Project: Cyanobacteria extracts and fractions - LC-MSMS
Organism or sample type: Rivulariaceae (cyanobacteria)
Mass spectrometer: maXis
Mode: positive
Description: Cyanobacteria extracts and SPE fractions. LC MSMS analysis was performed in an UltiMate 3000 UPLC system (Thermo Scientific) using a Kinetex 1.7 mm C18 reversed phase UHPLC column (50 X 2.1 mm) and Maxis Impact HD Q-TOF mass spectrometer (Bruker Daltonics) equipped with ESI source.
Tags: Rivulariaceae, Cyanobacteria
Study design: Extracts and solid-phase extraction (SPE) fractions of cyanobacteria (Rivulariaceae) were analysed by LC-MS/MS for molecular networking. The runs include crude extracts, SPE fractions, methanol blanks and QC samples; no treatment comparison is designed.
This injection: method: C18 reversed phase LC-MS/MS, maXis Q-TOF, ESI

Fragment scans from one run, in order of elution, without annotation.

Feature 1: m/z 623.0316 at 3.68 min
269.923   4; 289.930   7; 331.943   9; 351.950   8; 373.956   5; 393.964   20; 395.960   4; 413.969   11; 415.966   11; 455.982   17; 457.978   5; 475.989   21; 477.984   33; 478.983   4; 540.004   90; 541.006   11; 558.015   31; 623.032   100

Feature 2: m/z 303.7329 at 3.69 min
81.035   4; 84.047   7; 91.021   6; 93.036   7; 95.053   5; 100.080   100; 105.039   12; 107.054   14; 119.056   7; 121.072   12; 125.068   6; 130.974   5; 133.074   23; 146.092   62; 147.092   24; 149.109   7; 161.112   6; 175.126   18; 176.131   7; 192.153   10; 217.177   9; 240.212   7

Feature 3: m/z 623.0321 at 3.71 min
289.930   5; 331.943   10; 351.951   7; 393.963   18; 413.970   11; 415.966   12; 455.982   17; 457.979   5; 475.989   18; 477.985   32; 540.004   86; 541.005   9; 558.016   28; 623.032   100

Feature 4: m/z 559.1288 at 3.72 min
184.051   5; 223.042   3; 378.872   3; 390.201   2; 425.870   2; 556.268   3; 559.128   100

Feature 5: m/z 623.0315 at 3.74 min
125.964   4; 269.922   4; 287.933   4; 289.929   6; 331.942   10; 351.950   7; 353.945   4; 373.955   4; 393.964   19; 413.969   12; 415.966   13; 455.983   18; 457.978   6; 475.989   19; 477.985   34; 540.004   91; 541.007   10; 558.015   28; 623.032   100

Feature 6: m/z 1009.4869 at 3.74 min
181.111   39; 182.117   6; 209.109   73; 210.114   7; 212.122   7; 242.002   24; 244.000   21; 387.083   7; 395.260   8; 478.129   100; 479.134   21; 480.129   79; 481.130   21; 808.346   6; 872.393   10; 874.395   11; 989.476   85; 990.479   42; 991.477   86; 992.481   44; 993.481   17; 1009.485   6

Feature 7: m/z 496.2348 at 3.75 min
84.046   9; 86.062   28; 136.086   12; 140.116   19; 148.052   9; 156.114   27; 163.073   12; 181.111   40; 184.111   23; 186.127   21; 195.092   10; 209.109   21; 212.116   12; 242.001   81; 243.005   15; 243.998   100; 245.003   15; 267.149   9; 309.219   10; 389.076   14; 395.261   16; 482.734   10

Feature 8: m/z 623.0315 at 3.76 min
269.922   4; 289.930   6; 290.914   4; 331.943   12; 351.951   7; 353.946   4; 373.956   5; 393.963   17; 413.970   12; 415.965   10; 455.982   16; 457.978   4; 475.990   18; 477.984   33; 540.003   84; 541.005   9; 558.014   24; 623.032   100

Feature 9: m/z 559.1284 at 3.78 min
184.051   2; 418.950   2; 423.355   2; 487.170   2; 559.131   100

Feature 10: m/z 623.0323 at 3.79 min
269.923   4; 289.931   5; 291.926   4; 329.946   4; 331.942   8; 333.938   4; 351.950   7; 353.945   4; 373.956   5; 393.963   18; 413.970   12; 415.966   12; 455.983   16; 457.979   6; 475.989   17; 477.985   31; 540.004   83; 541.005   8; 558.014   27; 623.032   100

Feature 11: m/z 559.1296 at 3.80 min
339.184   3; 356.823   3; 391.938   3; 395.176   3; 515.224   3; 559.129   100

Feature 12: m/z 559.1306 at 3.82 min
184.051   3; 306.081   3; 497.163   2; 559.129   100

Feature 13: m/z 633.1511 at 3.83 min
132.077   6; 140.080   65; 141.085   5; 168.080   36; 186.091   10; 224.084   5; 227.983   8; 229.982   21; 241.138   4; 251.122   14; 308.182   4; 334.165   30; 335.169   8; 352.178   6; 355.062   4; 436.238   8; 447.254   8; 457.274   4; 465.273   5; 479.780   4; 577.297   4; 633.150   100

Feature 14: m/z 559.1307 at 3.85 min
150.988   3; 173.111   3; 368.924   3; 373.159   3; 392.815   3; 538.373   3; 559.129   100

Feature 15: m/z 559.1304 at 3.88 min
158.939   3; 271.147   3; 299.144   2; 357.062   3; 483.199   2; 559.129   100

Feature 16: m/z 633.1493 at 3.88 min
140.080   15; 149.064   3; 168.079   10; 197.112   4; 226.137   3; 227.983   5; 251.120   5; 288.862   3; 334.159   4; 335.169   6; 355.068   4; 403.192   4; 447.254   4; 622.030   5; 633.147   100

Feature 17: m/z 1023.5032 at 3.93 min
153.114   8; 181.112   35; 209.109   74; 210.113   9; 212.120   8; 242.000   27; 243.999   28; 395.259   10; 478.130   90; 479.132   24; 480.128   77; 481.132   24; 797.363   5; 872.396   8; 874.400   7; 1003.492   100; 1004.496   54; 1005.493   95; 1006.492   54; 1007.497   15; 1021.504   7; 1023.500   7

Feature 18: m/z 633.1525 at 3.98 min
237.139   3; 480.697   3; 510.897   3; 622.023   3; 633.151   100

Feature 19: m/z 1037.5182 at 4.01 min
86.062   6; 143.091   8; 153.113   7; 181.112   26; 209.109   40; 210.113   6; 226.136   7; 241.999   19; 243.999   11; 409.272   12; 478.130   44; 479.134   13; 480.128   42; 481.129   10; 617.403   6; 1017.511   100; 1018.511   50; 1019.509   96; 1020.510   52; 1021.512   14; 1035.522   21; 1037.518   18

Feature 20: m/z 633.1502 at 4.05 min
255.181   3; 313.126   3; 506.852   3; 622.033   5; 633.152   100

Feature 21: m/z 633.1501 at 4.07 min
80.914   4; 387.211   3; 622.034   5; 631.212   3; 633.150   100

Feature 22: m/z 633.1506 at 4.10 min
200.998   3; 361.015   3; 598.180   4; 599.176   3; 622.023   4; 633.151   100

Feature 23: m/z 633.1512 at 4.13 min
311.241   5; 378.984   3; 420.965   3; 439.787   3; 573.236   9; 598.167   5; 601.192   3; 633.151   100

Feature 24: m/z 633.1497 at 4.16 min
115.004   4; 179.041   3; 311.248   4; 437.186   3; 622.032   4; 631.262   3; 633.151   100

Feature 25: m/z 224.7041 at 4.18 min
84.021   100; 98.940   38; 105.039   55; 108.897   40; 130.975   97; 140.094   51; 148.993   67; 161.983   40; 167.130   88; 168.125   55; 176.963   63; 181.149   73; 182.025   39; 195.163   68; 208.987   42; 209.181   92

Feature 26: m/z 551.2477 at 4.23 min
148.997   3; 225.036   2; 230.972   7; 248.988   10; 281.046   2; 285.232   2; 307.157   2; 325.224   100; 326.228   22; 339.025   2; 341.043   5; 367.241   4; 413.187   5; 433.247   3; 454.273   2; 489.149   2; 509.133   2; 522.188   2; 551.242   5

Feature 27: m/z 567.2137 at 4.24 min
182.975   5; 200.987   6; 246.942   8; 264.954   21; 265.963   5; 267.148   6; 282.968   35; 284.956   4; 285.161   8; 286.164   4; 300.977   35; 301.982   4; 303.172   14; 341.192   5; 359.200   7; 375.022   5; 439.161   4; 465.174   4; 507.181   6; 508.189   4; 549.204   4; 567.214   100

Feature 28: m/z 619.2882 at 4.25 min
125.964   4; 269.923   4; 289.930   7; 311.935   4; 331.942   11; 351.949   8; 352.932   4; 353.945   4; 359.247   6; 373.957   5; 393.964   20; 395.959   4; 413.970   17; 415.966   13; 455.982   21; 457.979   7; 475.988   23; 477.984   39; 478.982   4; 540.003   100; 541.005   10; 558.016   34

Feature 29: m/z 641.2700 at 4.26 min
97.032   6; 121.072   5; 176.970   18; 203.030   7; 260.923   5; 262.906   6; 264.996   30; 283.006   62; 284.011   12; 359.249   13; 360.259   5; 399.244   23; 400.246   6; 437.192   8; 461.199   71; 462.199   9; 479.206   25; 480.210   9; 573.233   11; 623.244   6; 641.268   100

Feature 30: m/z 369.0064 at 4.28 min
84.927   6; 152.993   8; 171.008   10; 206.950   5; 261.145   5; 266.983   13; 267.983   8; 268.248   100; 269.254   20; 276.932   5; 279.150   11; 284.995   12; 297.159   20; 297.983   6; 299.052   9; 303.172   5; 315.167   5; 317.985   6; 325.160   6; 343.170   6; 355.060   5

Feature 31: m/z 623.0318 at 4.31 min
269.922   4; 289.930   6; 290.916   5; 291.925   4; 329.947   4; 331.943   10; 351.951   9; 393.963   22; 395.961   5; 413.970   14; 415.967   11; 455.983   16; 457.979   6; 475.989   21; 477.986   32; 540.004   87; 541.006   9; 558.015   29; 623.032   100

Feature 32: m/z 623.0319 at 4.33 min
289.930   6; 290.915   4; 331.943   13; 333.938   4; 351.951   9; 353.946   4; 393.963   21; 413.971   12; 415.967   11; 455.982   17; 457.979   5; 475.990   20; 477.986   34; 478.984   4; 540.004   91; 541.008   9; 558.016   28; 623.032   100

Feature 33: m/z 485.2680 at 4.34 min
267.947   4; 485.270   100

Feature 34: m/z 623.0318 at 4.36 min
269.923   4; 289.930   8; 329.947   4; 331.942   12; 351.951   9; 353.946   5; 393.964   22; 413.970   15; 415.965   14; 455.982   20; 457.979   6; 475.990   20; 477.985   37; 540.003   96; 541.006   12; 558.015   33; 623.031   100

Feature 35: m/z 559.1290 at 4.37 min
198.951   5; 232.916   3; 244.002   4; 285.146   3; 299.899   3; 316.988   3; 409.173   4; 472.149   3; 501.212   5; 540.494   3; 559.131   100

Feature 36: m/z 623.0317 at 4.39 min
269.924   4; 289.929   5; 290.913   5; 331.943   11; 351.951   8; 353.945   4; 393.963   18; 395.960   4; 413.971   11; 415.966   11; 455.983   15; 457.978   5; 475.989   19; 477.984   32; 478.983   4; 540.004   85; 541.008   8; 558.014   28; 623.032   100

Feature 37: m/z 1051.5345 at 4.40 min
129.073   12; 153.115   23; 181.112   38; 209.110   78; 210.113   8; 242.002   40; 244.002   18; 405.276   7; 423.285   12; 478.133   100; 479.131   34; 480.128   88; 481.126   28; 689.271   9; 691.268   13; 900.435   8; 902.430   13; 1031.528   71; 1032.530   61; 1033.519   69; 1034.530   41; 1035.509   14

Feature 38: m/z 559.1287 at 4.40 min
117.044   3; 130.975   4; 299.247   8; 300.245   3; 426.853   3; 559.131   100

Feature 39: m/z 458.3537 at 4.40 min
70.028   12; 95.053   9; 115.057   100; 116.041   54; 117.046   10; 127.057   7; 133.070   26; 147.978   16; 154.061   7; 172.084   40; 173.067   18; 189.102   26; 190.101   17; 196.085   6; 251.221   6; 285.231   12; 317.190   15; 377.157   21; 395.170   37; 413.190   7; 440.346   13; 458.352   24

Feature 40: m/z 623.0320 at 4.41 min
287.933   3; 289.929   5; 331.942   10; 333.939   4; 351.951   9; 353.945   4; 373.957   4; 393.962   19; 413.970   13; 415.966   12; 455.982   18; 457.979   5; 475.990   18; 477.984   34; 540.003   83; 541.008   9; 558.015   28; 623.032   100

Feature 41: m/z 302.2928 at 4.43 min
70.030   6; 88.043   4; 106.057   4; 107.053   5; 130.976   3; 133.072   4; 216.907   3; 240.252   3; 258.261   6; 284.281   21; 285.285   3; 302.291   100

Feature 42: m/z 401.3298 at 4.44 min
70.028   28; 83.051   11; 90.914   6; 95.052   6; 98.028   6; 113.040   7; 114.026   7; 115.057   100; 115.930   5; 116.042   40; 130.976   7; 133.069   9; 141.040   9; 158.058   9; 218.002   5; 347.294   9; 348.296   5; 365.308   8; 366.291   8; 367.296   6; 383.317   6; 384.309   14

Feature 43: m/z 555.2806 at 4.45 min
81.035   8; 109.070   11; 111.015   6; 121.072   17; 123.088   24; 127.009   7; 135.090   24; 139.086   6; 143.082   7; 149.106   17; 177.138   6; 219.193   41; 220.197   12; 223.047   6; 225.026   6; 237.204   100; 238.207   8; 255.218   7; 311.248   84; 312.245   20; 329.257   8; 355.066   9

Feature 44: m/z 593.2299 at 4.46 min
187.066   6; 194.918   6; 246.944   5; 264.950   18; 266.948   5; 282.964   30; 284.994   8; 293.164   9; 300.977   25; 302.999   6; 311.178   15; 329.193   16; 355.047   8; 357.008   4; 367.212   5; 375.015   7; 452.330   4; 534.225   5; 575.222   5; 591.320   5; 593.227   100

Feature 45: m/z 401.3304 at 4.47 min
70.029   19; 97.046   4; 113.041   6; 114.026   3; 115.057   100; 116.041   44; 117.046   4; 133.069   7; 133.941   3; 141.039   5; 158.057   8; 159.053   3; 268.247   2; 347.297   5; 348.299   2; 365.307   10; 366.294   10; 367.298   2; 383.316   10; 384.304   8; 385.306   2; 401.328   6

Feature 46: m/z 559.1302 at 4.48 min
220.917   3; 312.251   4; 436.825   3; 454.226   3; 501.277   4; 559.130   100

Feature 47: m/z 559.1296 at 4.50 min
161.939   2; 387.015   3; 556.272   3; 557.211   3; 559.130   100

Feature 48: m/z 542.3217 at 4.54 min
86.063   7; 104.076   31; 124.972   5; 184.052   100; 185.053   5; 186.059   3; 223.039   3; 225.040   4; 258.090   4; 277.087   3; 442.908   3; 481.242   3; 524.307   3; 542.322   13

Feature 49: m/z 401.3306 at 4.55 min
70.028   28; 97.044   11; 98.026   9; 115.057   100; 116.040   64; 116.062   12; 130.955   8; 133.070   10; 188.950   10; 204.982   21; 222.994   17; 241.007   25; 242.981   14; 306.928   9; 353.027   21; 365.310   13; 366.296   14; 371.040   56; 372.046   23; 383.321   8; 389.058   10; 393.962   11

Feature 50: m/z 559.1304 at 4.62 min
102.022   3; 361.265   5; 362.259   3; 371.041   3; 414.855   3; 415.242   3; 455.008   3; 461.070   3; 559.130   100

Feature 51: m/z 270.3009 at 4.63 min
85.066   1; 98.957   1; 100.076   1; 102.095   3; 114.096   1; 135.086   1; 184.188   3; 186.201   30; 187.206   3; 226.235   1; 270.301   100

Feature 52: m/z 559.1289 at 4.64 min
109.071   3; 357.139   4; 366.888   3; 376.128   3; 473.056   3; 559.127   100

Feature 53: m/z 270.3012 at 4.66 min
85.067   1; 102.096   5; 105.039   1; 130.975   1; 154.917   1; 184.185   3; 186.200   31; 187.203   3; 188.208   1; 270.301   100

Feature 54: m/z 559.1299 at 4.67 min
136.895   3; 238.919   2; 239.894   3; 309.161   3; 427.210   4; 479.208   4; 493.138   4; 559.130   100

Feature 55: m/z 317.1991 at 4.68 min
93.038   5; 119.056   13; 131.057   6; 133.074   7; 145.074   13; 157.077   12; 161.070   13; 161.110   5; 169.079   5; 170.086   5; 171.093   7; 173.076   5; 173.111   5; 207.012   25; 208.011   8; 209.011   7; 223.047   13; 224.046   7; 225.025   100; 226.025   21; 227.018   15; 299.048   20

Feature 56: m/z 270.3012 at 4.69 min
85.067   2; 102.097   3; 115.974   1; 130.974   1; 161.940   1; 171.091   1; 184.184   4; 186.200   33; 187.204   4; 197.112   1; 226.233   1; 270.301   100

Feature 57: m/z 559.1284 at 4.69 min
154.983   5; 229.081   4; 239.225   4; 304.141   3; 357.062   3; 386.193   4; 438.190   4; 451.211   3; 475.136   4; 476.208   3; 479.207   20; 480.208   10; 481.208   5; 493.170   3; 493.224   3; 506.197   5; 521.217   73; 522.221   24; 523.222   12; 539.224   20; 540.228   11; 559.128   100

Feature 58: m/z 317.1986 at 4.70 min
79.017   8; 91.022   15; 93.037   9; 105.039   17; 107.055   8; 119.057   15; 121.071   8; 131.060   8; 135.053   9; 137.106   9; 145.074   9; 173.109   8; 183.095   16; 195.090   8; 207.013   31; 208.993   10; 223.044   20; 225.025   100; 226.028   17; 227.022   19; 283.023   11; 299.048   12

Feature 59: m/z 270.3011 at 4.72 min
81.037   2; 95.055   3; 102.095   4; 105.037   3; 107.052   2; 123.085   3; 158.903   2; 161.114   2; 184.183   5; 186.200   25; 187.206   4; 270.301   100

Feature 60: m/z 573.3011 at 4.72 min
85.067   2; 95.053   2; 98.951   4; 109.072   2; 125.105   1; 154.986   14; 173.001   2; 239.219   2; 261.023   3; 313.262   100; 314.265   22; 315.267   2; 335.059   2; 393.229   2; 401.276   1

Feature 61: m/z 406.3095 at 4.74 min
72.008   19; 95.051   5; 100.008   4; 118.021   100; 119.021   6; 148.986   4; 159.088   4; 259.145   4; 281.167   8; 288.114   4; 299.177   7; 309.157   4; 317.191   7; 327.171   11; 345.188   4; 348.274   4; 386.670   4

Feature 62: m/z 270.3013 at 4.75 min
69.034   3; 79.018   3; 81.036   13; 82.037   5; 83.051   4; 84.926   3; 93.035   3; 95.052   26; 97.068   3; 102.097   3; 109.070   5; 123.088   6; 151.121   3; 184.185   4; 186.200   37; 198.026   3; 207.189   3; 270.301   100

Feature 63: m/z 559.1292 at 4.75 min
105.041   4; 164.092   3; 175.010   3; 176.969   3; 194.982   17; 225.203   3; 287.178   4; 299.182   4; 328.178   3; 355.194   4; 361.264   5; 429.137   6; 435.281   13; 521.212   4; 556.266   14; 559.130   100
